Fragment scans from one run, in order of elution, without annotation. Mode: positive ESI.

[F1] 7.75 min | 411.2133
411.217, 100
409.090, 18
408.286, 15
407.292, 15
374.232, 15
363.343, 23
347.253, 26
346.060, 19
345.220, 17
301.213, 19
297.158, 18
268.180, 16
251.185, 17
142.935, 18

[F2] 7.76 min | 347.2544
347.256, 100
345.709, 4
345.240, 13
345.187, 4
322.238, 4
319.393, 7
302.212, 3
301.206, 4
279.176, 3
270.250, 4
188.915, 5
187.149, 6

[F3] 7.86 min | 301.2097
301.211, 100
285.214, 8
276.261, 5
259.253, 5
258.251, 27
257.248, 20
249.146, 5
241.261, 6
240.226, 5
158.013, 6
123.120, 5
110.109, 6
107.081, 6
95.000, 5

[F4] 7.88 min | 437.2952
437.295, 100
435.304, 3
413.133, 3
407.364, 3
401.218, 3
375.206, 3
370.210, 4
369.277, 3
354.216, 3
326.225, 4
324.241, 3
311.872, 3
301.212, 3
204.043, 4

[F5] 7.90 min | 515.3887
515.393, 100
513.352, 7
513.290, 4
456.294, 4
454.531, 4
442.816, 4
417.880, 4
395.237, 5
349.230, 4
322.867, 4
302.195, 4
294.181, 4
276.151, 5
262.928, 4

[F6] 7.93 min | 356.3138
356.316, 100
354.351, 20
338.307, 15
331.304, 19
313.292, 20
294.276, 16
284.247, 15
272.318, 16
132.087, 19
130.082, 20
112.068, 14
110.040, 15
100.064, 14
95.086, 16

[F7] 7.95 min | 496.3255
496.331, 100
485.333, 4
484.259, 6
440.941, 5
440.323, 4
414.409, 3
398.245, 4
373.210, 9
273.130, 4
254.138, 4
249.149, 5
244.182, 4
221.141, 4
142.935, 4

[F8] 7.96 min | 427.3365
427.337, 100
425.322, 9
425.288, 17
424.354, 12
424.300, 7
399.307, 8
389.308, 9
373.270, 8
362.236, 8
319.973, 9
265.186, 8
253.253, 10
209.130, 7
123.091, 11

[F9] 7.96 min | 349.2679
349.272, 100
347.262, 12
347.178, 10
327.767, 9
322.302, 12
320.657, 8
306.243, 10
305.231, 9
303.189, 15
290.118, 8
289.167, 14
286.819, 7
251.782, 8
216.188, 13

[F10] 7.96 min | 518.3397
518.341, 100
516.836, 32
516.402, 34
509.312, 32
508.369, 35
457.310, 28
391.195, 29
351.218, 28
333.212, 26
278.760, 32
275.265, 35
254.239, 30
233.154, 34
122.093, 28

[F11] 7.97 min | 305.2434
305.244, 100
303.174, 13
303.143, 18
300.215, 12
265.250, 11
210.776, 14
86.909, 14

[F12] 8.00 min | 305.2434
305.243, 100
300.233, 11
279.079, 20
177.099, 21
176.036, 29
158.963, 16
116.156, 17

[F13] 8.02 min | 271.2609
271.260, 100
255.252, 14
252.244, 16
251.252, 14
213.182, 14
191.175, 14
179.094, 13
163.143, 13
153.883, 13
153.136, 14
137.144, 14
117.090, 18
111.116, 15
99.078, 14

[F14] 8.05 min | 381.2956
381.298, 100
379.317, 24
378.340, 20
378.212, 14
363.325, 21
345.709, 21
339.194, 20
316.239, 34
316.216, 16
315.225, 57
296.270, 9
267.212, 21
154.957, 22
132.103, 20

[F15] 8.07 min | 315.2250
315.227, 100
313.361, 15
313.065, 11
291.286, 11
273.265, 6
272.259, 19
271.272, 23
236.252, 15
224.079, 4
149.058, 33
131.085, 7

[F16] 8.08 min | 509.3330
509.340, 100
507.298, 25
506.866, 33
506.283, 33
474.425, 29
440.073, 27
395.249, 25
376.303, 29
373.709, 27
237.214, 26
227.236, 28
194.945, 35
148.975, 25
89.899, 27

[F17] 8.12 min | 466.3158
466.320, 100
464.284, 1
458.350, 1
451.363, 1
447.296, 1
435.825, 1
410.041, 1
406.779, 1
347.269, 1
313.192, 1
271.144, 1
229.847, 1
175.113, 1
145.150, 1

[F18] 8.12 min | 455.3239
453.296, 100
450.869, 25
427.295, 27
376.361, 26
375.342, 39
348.282, 28
270.777, 23
231.213, 26
215.195, 29
208.075, 24
207.163, 31
173.151, 25
164.053, 26
147.111, 33

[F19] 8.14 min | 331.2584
329.752, 75
329.315, 56
311.251, 47
299.251, 88
291.154, 85
263.122, 22
246.068, 100
243.937, 58
187.111, 86

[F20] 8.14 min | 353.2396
353.243, 100
351.277, 13
347.877, 8
340.265, 9
331.298, 7
313.290, 8
283.117, 6
267.297, 9
267.186, 7
222.196, 8
185.164, 10
179.112, 7
107.083, 8
99.067, 7

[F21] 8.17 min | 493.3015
493.300, 100
491.379, 6
491.318, 8
490.374, 6
439.317, 7
431.191, 7
413.287, 6
352.159, 6
311.261, 6
275.265, 7
265.202, 6
263.125, 8
226.965, 6
191.178, 7

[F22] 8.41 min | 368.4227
368.426, 100
366.138, 5
330.233, 5
329.240, 25
326.299, 5
301.216, 5
301.144, 6
282.775, 6
244.189, 5
207.100, 5
151.150, 5
137.137, 7
132.106, 6
111.036, 6

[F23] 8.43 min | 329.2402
329.241, 100
327.140, 8
287.284, 8
286.287, 7
285.275, 7
269.272, 9
268.260, 7
265.040, 7
229.220, 9
228.199, 9
205.168, 9
161.098, 7
130.093, 7
105.906, 7

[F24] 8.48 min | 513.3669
510.839, 46
465.333, 51
464.818, 45
445.296, 71
382.259, 47
362.925, 48
362.080, 45
298.208, 44
271.195, 67
233.165, 45
233.105, 47
214.154, 100
185.136, 100
173.149, 59

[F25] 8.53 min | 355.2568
355.255, 100
353.359, 9
353.266, 8
338.340, 11
332.348, 8
331.307, 10
313.289, 17
312.311, 12
243.216, 9
216.206, 9
200.182, 11
158.961, 8
157.117, 10
135.084, 12

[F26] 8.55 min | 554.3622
554.368, 75
551.398, 23
551.367, 15
551.331, 15
550.833, 20
550.726, 14
550.198, 16
524.873, 30
524.357, 100
352.899, 25
300.923, 14
298.281, 16
288.166, 14
233.151, 16

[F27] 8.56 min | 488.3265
488.331, 100
479.121, 6
477.820, 6
474.311, 8
440.130, 5
375.989, 6
372.174, 7
353.269, 5
353.216, 5
351.207, 7
323.242, 5
263.125, 5
223.093, 6
218.915, 5

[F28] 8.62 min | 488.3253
486.345, 53
485.845, 79
485.336, 60
484.893, 40
480.098, 62
478.337, 79
475.026, 39
459.918, 38
441.320, 39
441.120, 48
428.809, 48
226.946, 100
216.923, 71
169.820, 65

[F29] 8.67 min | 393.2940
393.294, 93
391.206, 27
391.161, 25
287.278, 23
261.260, 25
167.035, 35
157.100, 25
151.033, 27
149.131, 27
149.023, 100
145.095, 32
142.078, 22
121.031, 48
94.037, 30

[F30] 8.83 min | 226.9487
159.215, 18
158.965, 100

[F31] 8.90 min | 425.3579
425.356, 100
423.758, 3
423.332, 5
422.854, 3
422.336, 11
367.340, 5
358.152, 8
331.329, 9
300.001, 10
228.265, 10
227.949, 8
107.081, 9

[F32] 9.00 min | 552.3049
550.688, 6
550.627, 5
530.311, 11
529.288, 10
520.362, 6
513.289, 9
512.287, 30
511.280, 100
369.354, 5
249.146, 5
211.158, 6
144.938, 8
142.939, 39
119.092, 7

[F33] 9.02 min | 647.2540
647.261, 27
643.927, 12
626.715, 12
624.077, 14
613.408, 14
612.921, 12
611.409, 11
579.260, 12
496.320, 12
232.909, 100
198.776, 16
185.858, 12
164.920, 52
142.938, 11

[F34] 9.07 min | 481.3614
481.364, 100
479.375, 17
443.290, 19
442.297, 29
441.279, 16
438.304, 16
424.326, 15
424.288, 15
423.327, 29
379.293, 20
366.282, 20
365.279, 27
321.253, 17
149.133, 19

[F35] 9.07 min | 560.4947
560.501, 100
558.930, 25
558.469, 17
557.915, 18
557.529, 14
557.467, 16
557.419, 23
515.268, 15
510.346, 19
430.919, 15
387.218, 19
374.340, 17
301.214, 17
264.260, 15

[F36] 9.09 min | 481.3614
481.358, 100
441.397, 35
441.293, 20
425.338, 21
424.331, 38
423.326, 69
422.323, 21
413.271, 22
407.329, 28
407.293, 22
366.294, 95
365.276, 66
362.911, 27
263.955, 21

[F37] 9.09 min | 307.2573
305.190, 90
305.162, 40
305.131, 76
305.091, 60
304.368, 100

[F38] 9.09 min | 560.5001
560.507, 100
560.502, 58
558.850, 21
558.417, 28
557.923, 21
557.401, 30
557.350, 21
557.054, 21
512.362, 29
423.747, 17
407.164, 20
287.106, 26
284.992, 17
218.918, 21

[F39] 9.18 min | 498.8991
497.349, 23
496.411, 11
468.295, 15
456.313, 14
455.310, 10
362.926, 23
320.866, 10
294.934, 16
228.966, 13
226.948, 100
212.246, 10
158.958, 10
128.102, 10
92.004, 12

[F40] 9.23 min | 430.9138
429.394, 9
429.294, 11
428.228, 8
391.694, 7
363.945, 9
362.925, 12
360.313, 7
294.940, 12
252.876, 9
250.098, 7
227.954, 8
226.951, 100
223.905, 7
142.077, 9

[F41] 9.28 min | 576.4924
576.492, 100
574.852, 7
574.480, 8
574.346, 11
573.507, 9
557.303, 7
551.684, 11
376.991, 8
304.251, 8
272.897, 7
233.970, 7
226.946, 8
193.158, 8
164.921, 10

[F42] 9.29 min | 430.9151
428.291, 8
385.083, 9
368.973, 7
362.919, 9
346.269, 8
331.109, 8
294.940, 10
265.952, 8
228.949, 9
226.949, 100
189.795, 8
168.897, 9
158.958, 8
119.920, 8

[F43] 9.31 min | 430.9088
429.382, 7
429.213, 8
388.350, 6
362.956, 7
295.100, 11
227.955, 8
226.948, 100
226.849, 6
226.175, 6
222.271, 8
201.053, 8
193.852, 8
141.039, 7
114.972, 8

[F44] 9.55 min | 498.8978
497.335, 17
454.303, 13
430.920, 26
429.342, 13
363.940, 12
362.929, 25
338.110, 10
294.938, 37
228.856, 13
227.951, 10
226.952, 100
226.918, 14
182.896, 10
158.964, 14

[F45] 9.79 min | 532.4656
530.681, 83
530.427, 100
530.358, 58
530.280, 61
529.343, 72
520.989, 45
431.183, 57
430.909, 86
401.151, 47
362.918, 50
326.914, 62
226.947, 63
184.891, 59
90.978, 50

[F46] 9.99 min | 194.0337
194.035, 100
179.006, 22
176.028, 20
170.984, 14
154.965, 15
149.983, 15
149.014, 19
140.944, 17
135.135, 14
135.055, 32
133.036, 13
130.985, 16
125.950, 14
108.966, 17

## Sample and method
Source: Homo sapiens
Instrument: maXis
Preparation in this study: Skin swabs extracted in 50% ethanol, analysed by LC-MS/MS on a Bruker maXis qTOF.
Time: day 2
Material: facial skin swab
Project: 3D molecular analysis of skin surface Time Course -man-Face. MS/MS Data
